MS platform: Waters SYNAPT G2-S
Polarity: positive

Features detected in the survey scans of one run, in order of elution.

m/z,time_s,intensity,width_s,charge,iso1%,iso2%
101.008,276,1.7e2,8,-,-,-
217.104,277,2.5e2,13,-,-,-
790.093,277,1.5e2,5,-,-,-
130.933,277,1.3e2,11,-,-,-
688.153,280,3.1e2,6,1,43,-
410.027,280,3.1e2,9,-,-,-
411.022,280,2.1e2,5,-,-,-
180.978,280,1.3e2,6,-,-,-
197.127,280,1.1e2,5,-,-,-
200.972,280,1.8e2,4,-,-,-
197.131,281,2.0e2,3,-,-,-
83.999,281,2.2e2,12,-,-,-
199.181,281,1.9e2,3,-,-,-
778.596,281,1.9e2,9,-,-,-
142.035,281,1.8e2,10,-,-,-
161.096,281,1.6e2,3,-,-,-
809.125,282,3.7e2,4,2,67,-
187.145,282,3.0e2,3,-,-,-
766.104,282,1.5e2,3,-,-,-
183.114,282,3.5e2,4,-,-,-
228.119,282,1.2e2,4,-,-,-
136.931,283,2.8e2,16,-,-,-
769.120,283,2.4e2,3,-,-,-
437.559,283,2.4e2,3,-,-,-
128.953,283,1.5e2,3,-,-,-
874.123,283,1.4e2,5,-,-,-
301.075,284,1.0e2,4,-,-,-
150.113,284,3.7e2,2,-,-,-
786.593,284,2.3e2,5,-,-,-
152.057,284,1.2e2,5,-,-,-
126.022,285,2.0e2,17,-,-,-
554.597,285,1.7e2,4,-,-,-
411.021,285,1.4e2,3,-,-,-
802.138,285,3.3e2,3,-,-,-
688.159,285,3.0e2,7,-,-,-
348.070,285,2.0e2,6,-,-,-
177.128,286,1.7e2,12,-,-,-
553.597,287,3.9e2,5,2,68,-
512.059,287,2.1e2,5,-,-,-
322.992,287,1.5e2,7,-,-,-
778.100,287,1.6e2,5,-,-,-
101.008,288,4.1e2,5,-,-,-
126.022,288,3.1e2,8,-,-,-
802.644,288,2.4e2,3,-,-,-
338.968,288,1.8e2,4,-,-,-
195.122,288,1.4e2,4,-,-,-
154.933,288,1.3e2,4,-,-,-
154.977,288,1.1e2,7,-,-,-
385.067,288,2.6e2,6,-,-,-
242.949,288,2.0e2,7,-,-,-
142.035,289,2.3e2,20,-,-,-
170.132,289,2.1e2,11,-,-,-
164.128,289,1.0e2,5,-,-,-
797.076,289,7.8e1,7,-,-,-
592.058,290,1.4e2,7,-,-,-
438.061,292,1.8e2,5,-,-,-
797.111,292,1.6e2,11,-,-,-
125.026,292,3.8e2,5,-,-,-
403.538,292,3.1e2,6,-,-,-
687.148,292,2.8e2,6,2,78,-
850.131,292,1.7e2,12,-,-,-
157.043,293,2.6e2,4,-,-,-
365.104,293,2.3e2,3,-,-,-
210.114,293,1.3e2,3,-,-,-
767.105,294,3.7e2,9,-,-,-
228.121,294,2.0e2,14,-,-,-
281.098,294,1.1e2,7,-,-,-
206.139,295,2.5e2,9,-,-,-
768.615,295,1.4e2,7,-,-,-
341.092,295,3.1e2,5,-,-,-
498.548,296,3.1e2,5,-,-,-
128.954,296,2.0e2,9,-,-,-
467.528,296,1.7e2,7,-,-,-
154.123,296,1.6e2,4,-,-,-
345.145,296,4.4e2,5,-,-,-
592.025,296,4.1e2,6,-,-,-
937.163,296,3.6e2,3,-,-,-
445.554,296,2.1e2,4,-,-,-
456.540,297,2.4e2,4,-,-,-
149.023,297,2.0e2,4,-,-,-
161.096,297,1.3e2,5,-,-,-
509.540,297,1.9e2,3,-,-,-
217.105,298,4.3e2,6,-,-,-
429.041,298,1.7e2,2,-,-,-
447.096,298,1.4e2,3,-,-,-
427.573,299,2.2e2,4,-,-,-
938.170,299,1.3e2,6,-,-,-
479.571,299,4.0e2,5,-,-,-
767.617,300,3.1e2,14,-,-,-
122.061,300,1.5e2,4,-,-,-
687.150,300,1.5e2,5,-,-,-
487.560,300,3.7e2,3,-,-,-
936.159,300,3.0e2,5,-,-,-
778.104,300,1.6e2,4,-,-,-
210.111,300,1.5e2,4,-,-,-
158.013,301,2.4e2,12,-,-,-
157.976,301,1.7e2,6,-,-,-
199.182,301,1.4e2,5,-,-,-
767.098,301,1.3e2,5,-,-,-
446.049,301,6.5e1,6,-,-,-
490.563,302,1.0e2,5,-,-,-
202.920,302,8.5e1,6,-,-,-
125.027,302,2.0e2,9,-,-,-
443.115,302,1.0e2,7,-,-,-
242.950,302,9.5e1,9,-,-,-
172.944,304,3.0e2,8,-,-,-
384.570,305,3.6e2,5,-,-,-
104.993,305,1.5e2,8,-,-,-
111.092,305,3.7e2,6,-,-,-
936.171,305,1.4e2,5,-,-,-
240.989,306,3.5e2,6,-,-,-
443.130,306,3.1e2,5,-,-,-
105.034,306,8.1e1,8,-,-,-
84.996,306,2.0e2,3,-,-,-
412.577,306,1.7e2,5,-,-,-
243.080,307,3.4e2,8,-,-,-
198.977,307,2.0e2,6,-,-,-
149.024,307,3.4e2,3,-,-,-
156.966,307,1.3e2,3,-,-,-
177.127,308,1.7e2,9,-,-,-
100.972,308,1.2e2,4,-,-,-
767.608,308,3.6e2,7,-,-,-
410.027,308,1.2e2,4,-,-,-
359.105,308,1.1e2,6,-,-,-
195.123,309,1.2e2,4,-,-,-
159.059,309,3.1e2,3,-,-,-
405.567,310,3.1e2,3,-,-,-
385.067,310,1.9e2,6,-,-,-
171.146,310,1.5e2,4,-,-,-
387.091,310,3.5e2,4,-,-,-
261.125,310,2.7e2,7,-,-,-
217.104,310,1.4e2,16,-,-,-
688.154,311,1.8e2,6,-,-,-
384.566,312,3.7e2,8,-,-,-
102.969,312,3.0e2,12,-,-,-
468.588,312,1.8e2,3,-,-,-
341.093,312,3.6e2,8,-,-,-
126.022,312,3.1e2,3,-,-,-
257.969,312,2.2e2,3,-,-,-
429.040,312,2.2e2,10,-,-,-
206.140,312,1.9e2,5,-,-,-
773.187,312,1.5e2,10,-,-,-
182.191,312,1.5e2,4,-,-,-
241.987,313,2.0e2,6,-,-,-
161.097,313,1.6e2,6,-,-,-
296.956,313,1.4e2,5,-,-,-
158.995,313,7.5e1,8,-,-,-
157.042,314,1.9e2,5,-,-,-
154.122,314,1.3e2,4,-,-,-
170.129,314,3.0e2,20,-,-,-
113.951,315,1.2e2,8,-,-,-
365.104,317,1.4e2,6,-,-,-
122.059,317,1.1e2,5,-,-,-
192.159,317,9.2e1,4,-,-,-
767.620,317,2.1e2,2,-,-,-
125.107,317,1.2e2,7,-,-,-
210.113,318,2.3e2,3,-,-,-
150.113,319,4.2e2,11,-,-,-
338.968,319,2.3e2,10,-,-,-
157.975,319,1.6e2,12,-,-,-
199.183,319,1.2e2,7,-,-,-
105.034,319,8.9e1,4,-,-,-
154.978,320,1.3e2,11,-,-,-
133.086,321,3.0e2,4,-,-,-
100.971,321,1.0e2,4,-,-,-
136.931,321,3.1e2,6,-,-,-
386.593,321,2.9e2,4,-,-,-
510.687,321,1.1e2,6,-,-,-
257.971,322,1.4e2,4,-,-,-
183.113,322,3.1e2,12,-,-,-
84.996,322,1.6e2,14,-,-,-
132.103,322,1.4e2,4,-,-,-
836.159,323,2.6e2,16,-,-,-
172.944,323,2.5e2,12,-,-,-
200.973,324,1.2e2,3,-,-,-
161.096,324,1.5e2,6,-,-,-
177.128,324,1.3e2,10,-,-,-
385.065,325,1.2e2,7,-,-,-
341.093,325,2.4e2,7,-,-,-
126.022,325,2.4e2,12,-,-,-
301.075,325,1.5e2,11,-,-,-
180.980,326,1.9e2,8,-,-,-
170.095,326,1.7e2,6,-,-,-
122.060,326,1.1e2,7,-,-,-
198.977,326,1.4e2,8,-,-,-
281.097,326,9.7e1,5,-,-,-
508.002,327,2.9e2,5,-,-,-
149.024,327,2.6e2,3,-,-,-
588.623,327,2.2e2,5,-,-,-
769.124,329,3.5e2,9,1,36,-
164.128,329,1.7e2,5,-,-,-
219.175,329,1.1e2,8,-,-,-
821.033,329,1.0e2,7,-,-,-
437.551,330,4.1e2,4,-,-,-
193.132,330,2.4e2,3,-,-,-
69.034,330,2.3e2,5,-,-,-
130.933,330,1.9e2,7,-,-,-
105.035,330,1.2e2,5,-,-,-
419.078,331,3.2e2,8,-,-,-
225.160,331,2.8e2,6,-,-,-
